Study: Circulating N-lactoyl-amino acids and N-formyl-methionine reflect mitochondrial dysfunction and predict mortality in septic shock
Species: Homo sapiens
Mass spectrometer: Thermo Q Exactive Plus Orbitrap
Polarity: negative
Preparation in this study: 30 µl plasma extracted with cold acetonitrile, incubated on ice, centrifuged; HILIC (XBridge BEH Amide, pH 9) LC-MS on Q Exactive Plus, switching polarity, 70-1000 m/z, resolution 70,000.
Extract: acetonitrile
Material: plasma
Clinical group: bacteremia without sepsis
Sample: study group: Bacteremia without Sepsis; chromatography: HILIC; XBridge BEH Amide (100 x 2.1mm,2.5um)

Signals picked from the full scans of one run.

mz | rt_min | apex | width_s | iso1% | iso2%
171.056 | 1.97 | 4.8e4 | 26 | - | -
199.018 | 1.97 | 4.4e4 | 9 | - | -
464.315 | 1.97 | 4.2e4 | 26 | - | -
173.045 | 1.97 | 3.3e4 | 11 | - | -
171.066 | 1.97 | 3.2e4 | 16 | - | -
163.028 | 1.97 | 3.1e4 | 6 | - | -
95.980 | 1.97 | 3.0e4 | 20 | - | -
196.994 | 1.97 | 3.0e4 | 8 | - | -
187.061 | 1.97 | 2.9e4 | 13 | - | -
239.093 | 1.99 | 2.8e5 | 12 | 13 | -
242.176 | 1.99 | 2.4e5 | 17 | 15 | -
116.929 | 1.99 | 2.3e5 | 13 | - | -
130.066 | 1.99 | 2.1e5 | 15 | - | -
283.109 | 1.99 | 1.9e5 | 15 | 17 | -
584.357 | 1.99 | 1.5e5 | 15 | - | -
145.087 | 1.99 | 1.4e5 | 18 | - | -
227.129 | 1.99 | 1.4e5 | 8 | - | -
200.129 | 1.99 | 1.1e5 | 18 | - | -
221.067 | 1.99 | 8.5e4 | 11 | - | -
76.970 | 1.99 | 8.2e4 | 15 | - | -
610.373 | 1.99 | 6.4e4 | 12 | - | -
96.970 | 1.99 | 5.4e4 | 10 | - | -
174.056 | 1.99 | 4.5e4 | 17 | - | -
120.057 | 1.99 | 3.8e4 | 57 | - | -
182.032 | 1.99 | 3.7e4 | 10 | - | -
330.092 | 1.99 | 3.5e4 | 10 | - | -
155.032 | 1.99 | 3.4e4 | 8 | - | -
146.082 | 1.99 | 3.2e4 | 10 | - | -
462.299 | 1.99 | 3.0e4 | 6 | - | -
449.203 | 1.99 | 3.0e4 | 7 | - | -
165.056 | 2.01 | 4.9e5 | 18 | 11 | -
214.054 | 2.01 | 3.2e5 | 12 | 9 | -
179.035 | 2.01 | 1.0e5 | 19 | - | -
374.082 | 2.01 | 1.0e5 | 23 | 20 | -
434.291 | 2.01 | 8.1e4 | 22 | 27 | -
604.326 | 2.01 | 6.3e4 | 16 | - | -
136.991 | 2.01 | 5.5e4 | 17 | - | -
187.098 | 2.01 | 4.5e4 | 23 | - | -
198.041 | 2.01 | 4.3e4 | 12 | - | -
350.151 | 2.01 | 3.2e4 | 31 | - | -
166.984 | 2.01 | 3.1e4 | 12 | - | -
116.072 | 2.01 | 3.0e4 | 32 | - | -
147.045 | 2.01 | 2.9e4 | 13 | - | -
159.103 | 2.03 | 3.3e5 | 24 | 11 | -
125.036 | 2.03 | 7.2e4 | 11 | - | -
410.987 | 2.03 | 6.2e4 | 5 | - | -
132.996 | 2.03 | 5.9e4 | 13 | - | -
412.985 | 2.03 | 5.8e4 | 5 | - | -
127.076 | 2.03 | 5.4e4 | 21 | - | -
163.051 | 2.03 | 4.5e4 | 11 | - | -
270.125 | 2.03 | 3.3e4 | 17 | - | -
287.082 | 2.05 | 3.9e4 | 13 | - | -
242.970 | 2.05 | 3.4e4 | 8 | - | -
295.978 | 2.07 | 5.3e4 | 7 | - | -
351.020 | 2.07 | 4.8e4 | 6 | - | -
285.708 | 2.07 | 4.4e4 | 10 | - | -
145.041 | 2.07 | 3.8e4 | 25 | - | -
287.705 | 2.07 | 3.7e4 | 11 | - | -
115.081 | 2.07 | 3.7e4 | 10 | - | -
240.972 | 2.07 | 3.5e4 | 7 | - | -
118.911 | 2.07 | 3.0e4 | 17 | - | -
391.286 | 2.09 | 7.4e5 | 24 | 27 | 5
885.550 | 2.09 | 2.7e5 | 10 | 52 | -
373.607 | 2.09 | 2.3e5 | 13 | - | -
331.655 | 2.09 | 1.3e5 | 11 | - | -
127.040 | 2.09 | 1.2e5 | 18 | - | -
329.657 | 2.09 | 1.1e5 | 11 | - | -
167.852 | 2.09 | 9.0e4 | 19 | - | -
117.046 | 2.09 | 6.8e4 | 20 | - | -
371.609 | 2.09 | 6.7e4 | 12 | - | -
857.518 | 2.09 | 6.6e4 | 8 | 45 | -
333.653 | 2.09 | 5.8e4 | 11 | - | -
379.601 | 2.09 | 5.8e4 | 12 | - | -
80.941 | 2.09 | 5.3e4 | 5 | - | -
293.981 | 2.09 | 4.7e4 | 7 | - | -
80.893 | 2.09 | 4.2e4 | 14 | - | -
78.943 | 2.09 | 3.9e4 | 6 | - | -
327.660 | 2.09 | 3.4e4 | 10 | - | -
180.827 | 2.11 | 3.8e5 | 11 | - | -
375.605 | 2.11 | 3.3e5 | 13 | - | -
451.307 | 2.11 | 2.9e5 | 23 | 31 | -
270.928 | 2.11 | 2.6e5 | 13 | - | -
161.009 | 2.11 | 2.5e5 | 16 | - | -
377.603 | 2.11 | 2.2e5 | 12 | - | -
181.842 | 2.11 | 1.7e5 | 16 | - | -
602.284 | 2.11 | 1.4e5 | 13 | - | -
600.268 | 2.11 | 1.4e5 | 13 | - | -
210.104 | 2.11 | 1.3e5 | 18 | 16 | -
169.850 | 2.11 | 1.2e5 | 18 | - | -
222.765 | 2.11 | 1.1e5 | 18 | - | -
78.921 | 2.11 | 9.8e4 | 13 | - | -
294.689 | 2.11 | 8.9e4 | 11 | - | -
176.850 | 2.11 | 8.5e4 | 14 | - | -
471.211 | 2.11 | 6.3e4 | 10 | - | -
298.685 | 2.11 | 6.2e4 | 10 | - | -
253.967 | 2.11 | 5.9e4 | 12 | - | -
216.898 | 2.11 | 5.9e4 | 11 | - | -
255.965 | 2.11 | 5.9e4 | 11 | - | -
250.766 | 2.11 | 4.2e4 | 14 | - | -
200.797 | 2.11 | 4.1e4 | 10 | - | -
